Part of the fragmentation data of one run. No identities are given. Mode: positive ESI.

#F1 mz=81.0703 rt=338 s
* 81.0703[100]
* 79.0546[58]

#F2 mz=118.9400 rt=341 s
* 118.9427[12]
* 102.0131[6]
* 97.0079[4]
* 91.0546[100]
* 90.9481[31]
* 78.9974[4]
* 77.0233[3]
* 72.9376[35]
* 57.0704[5]
* 56.9428[6]

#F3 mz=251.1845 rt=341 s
* 233.1895[5]
* 205.0173[3]
* 194.9406[6]
* 177.0550[5]
* 162.0998[5]
* 149.0229[100]
* 120.0570[20]
* 101.0597[11]
* 98.9844[12]
* 95.0855[4]
* 88.0761[3]
* 59.0497[32]

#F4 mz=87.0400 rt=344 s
* 70.0657[100]
* 59.0498[24]
* 56.9654[17]

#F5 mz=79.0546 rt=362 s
* 79.0546[21]
* 75.9620[8]
* 69.7288[8]
* 66.9571[8]
* 63.9983[100]
* 61.0111[20]
* 56.9654[14]
* 52.0482[8]
* 51.4908[8]

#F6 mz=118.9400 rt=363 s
* 118.9429[12]
* 102.0130[4]
* 91.0545[100]
* 90.9480[31]
* 78.9974[6]
* 77.0233[5]
* 72.9376[29]
* 59.0497[4]
* 56.9427[5]

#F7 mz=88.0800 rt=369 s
* 72.0448[50]
* 70.0656[54]
* 61.0292[100]

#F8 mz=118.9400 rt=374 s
* 107.9350[6]
* 107.0002[5]
* 91.0545[100]
* 90.9479[9]
* 78.9975[8]
* 72.9377[37]
* 56.9429[9]

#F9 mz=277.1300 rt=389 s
* 158.0527[6]
* 157.0491[100]
* 133.0491[10]
* 129.0180[22]
* 115.0389[17]
* 114.0911[7]
* 105.0183[5]

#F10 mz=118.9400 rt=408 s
* 118.9425[5]
* 102.0131[6]
* 97.0081[4]
* 91.0545[100]
* 90.9482[16]
* 78.9972[4]
* 77.0233[5]
* 75.0267[4]
* 72.9376[17]
* 56.9428[5]

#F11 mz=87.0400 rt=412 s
* 70.0655[100]
* 59.0496[19]
* 56.9655[21]

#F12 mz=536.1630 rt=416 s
* 440.8146[10]
* 359.0260[10]
* 344.9753[9]
* 300.0626[10]
* 299.0597[100]
* 288.3041[8]
* 281.0511[39]
* 250.7186[10]
* 167.0557[15]
* 149.0447[51]
* 95.1265[7]
* 91.0578[8]
* 73.0473[17]
* 71.9756[7]
* 63.8830[6]

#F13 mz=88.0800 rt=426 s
* 88.0760[100]
* 72.0450[20]
* 70.0657[21]
* 61.0291[19]
* 60.0813[3]

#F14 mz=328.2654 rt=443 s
* 264.8718[11]
* 246.8639[3]
* 236.8781[10]
* 208.8826[9]
* 117.0729[10]
* 98.9843[100]
* 93.0369[10]
* 75.0265[33]

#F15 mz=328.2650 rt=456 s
* 297.0728[4]
* 291.6800[4]
* 286.2183[3]
* 264.8741[10]
* 208.8820[3]
* 162.0677[4]
* 137.0597[13]
* 117.0729[5]
* 114.0915[15]
* 98.9844[100]
* 93.0370[11]
* 75.0266[33]

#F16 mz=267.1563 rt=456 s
* 267.1559[69]
* 250.1145[10]
* 249.1113[100]
* 249.0867[5]
* 231.1020[6]
* 195.1015[6]
* 189.0907[12]
* 187.0753[18]
* 177.0543[5]
* 161.0963[6]
* 159.0802[21]
* 149.0229[4]
* 145.0650[4]
* 131.0856[6]
* 107.0859[4]
* 99.0441[3]
* 98.9842[32]
* 72.9198[3]

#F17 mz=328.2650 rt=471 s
* 304.2293[5]
* 286.2192[5]
* 257.1126[4]
* 256.1093[7]
* 250.0964[3]
* 249.0900[4]
* 137.0597[4]
* 117.0730[5]
* 114.0917[4]
* 98.9843[100]
* 93.0369[16]
* 91.0544[4]
* 75.0265[51]

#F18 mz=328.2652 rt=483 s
* 304.2297[11]
* 291.6827[4]
* 286.2191[3]
* 253.0858[3]
* 230.2468[5]
* 211.0759[9]
* 174.9913[3]
* 161.0597[4]
* 137.0597[5]
* 117.0732[14]
* 98.9843[100]
* 93.0369[22]
* 75.0265[61]

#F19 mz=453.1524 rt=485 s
* 316.1297[8]
* 304.0890[7]
* 303.0854[100]
* 285.0736[31]
* 230.2470[58]
* 209.0810[24]
* 207.0642[13]
* 193.0489[35]
* 181.0497[8]
* 177.0542[38]
* 167.0697[20]
* 165.0538[26]
* 151.0386[50]
* 147.0441[14]
* 139.0389[15]
* 135.0439[8]
* 131.0493[16]
* 123.0441[46]

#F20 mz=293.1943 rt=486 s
* 157.0490[100]
* 133.0489[7]
* 129.0180[15]
* 115.0389[17]
* 105.0185[5]
* 101.0598[13]

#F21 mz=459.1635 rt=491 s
* 386.9595[5]
* 381.9974[5]
* 326.0351[5]
* 291.6790[7]
* 230.2474[100]
* 216.9140[5]
* 203.0705[9]
* 179.0701[21]
* 176.0831[6]
* 161.0591[9]
* 151.0751[4]
* 147.0441[6]
* 129.0448[5]
* 108.0446[29]
* 72.9185[5]
* 65.0304[3]

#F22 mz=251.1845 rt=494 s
* 233.1543[3]
* 207.0644[3]
* 199.0753[13]
* 194.9402[3]
* 179.0701[3]
* 177.0539[9]
* 160.0518[16]
* 156.9951[16]
* 150.0264[3]
* 149.0228[100]
* 146.0718[5]
* 120.0570[10]
* 117.0916[4]
* 113.9379[3]
* 101.0599[14]
* 98.9843[9]
* 95.0857[4]
* 59.0498[83]

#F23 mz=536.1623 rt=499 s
* 515.4654[8]
* 374.2816[10]
* 299.0606[100]
* 281.0506[40]
* 258.2771[27]
* 181.1425[7]
* 167.0553[27]
* 149.0451[31]
* 137.0593[17]
* 90.0234[7]
* 73.0475[14]
* 65.0982[6]
* 52.0464[5]

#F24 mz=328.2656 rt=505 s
* 311.0895[6]
* 304.2292[18]
* 286.2197[9]
* 117.0731[23]
* 98.9843[58]
* 93.0369[36]
* 75.0265[100]

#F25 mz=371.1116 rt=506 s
* 325.3279[10]
* 310.3098[14]
* 283.2621[31]
* 282.2773[3]
* 258.2773[3]
* 222.0479[9]
* 221.0436[100]
* 193.0499[4]
* 137.0591[4]
* 129.0544[8]
* 111.0440[11]
* 101.0599[9]

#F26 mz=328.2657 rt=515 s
* 304.2295[18]
* 286.2192[12]
* 117.0729[21]
* 98.9844[38]
* 93.0369[36]
* 75.0266[100]

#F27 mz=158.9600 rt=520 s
* 148.8156[4]
* 117.9594[6]
* 109.0117[3]
* 103.0946[4]
* 102.0914[100]
* 95.0857[4]
* 90.0237[4]
* 57.0704[8]

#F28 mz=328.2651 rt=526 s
* 328.2650[7]
* 304.2288[19]
* 286.2186[11]
* 279.1581[3]
* 177.0544[4]
* 149.0230[6]
* 135.1013[5]
* 117.0730[21]
* 98.9843[35]
* 93.0368[33]
* 75.0265[100]

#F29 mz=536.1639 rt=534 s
* 344.9740[28]
* 300.0649[9]
* 299.0613[100]
* 281.0517[40]
* 277.2625[8]
* 239.0925[10]
* 167.0555[9]
* 149.0450[55]
* 148.8172[10]
* 73.0472[14]
* 72.9628[6]
* 63.9077[6]

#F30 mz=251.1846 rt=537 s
* 162.1004[4]
* 151.9362[4]
* 150.0262[4]
* 149.0228[100]
* 137.0962[3]
* 120.0573[5]
* 101.0599[7]
* 98.9843[84]
* 95.0856[4]
* 81.0704[4]
* 59.0498[60]

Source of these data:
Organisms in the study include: Bacteria, Fungi
Acquired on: Q Exactive Plus
Setting: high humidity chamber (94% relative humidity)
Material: building material coupon swab
Title: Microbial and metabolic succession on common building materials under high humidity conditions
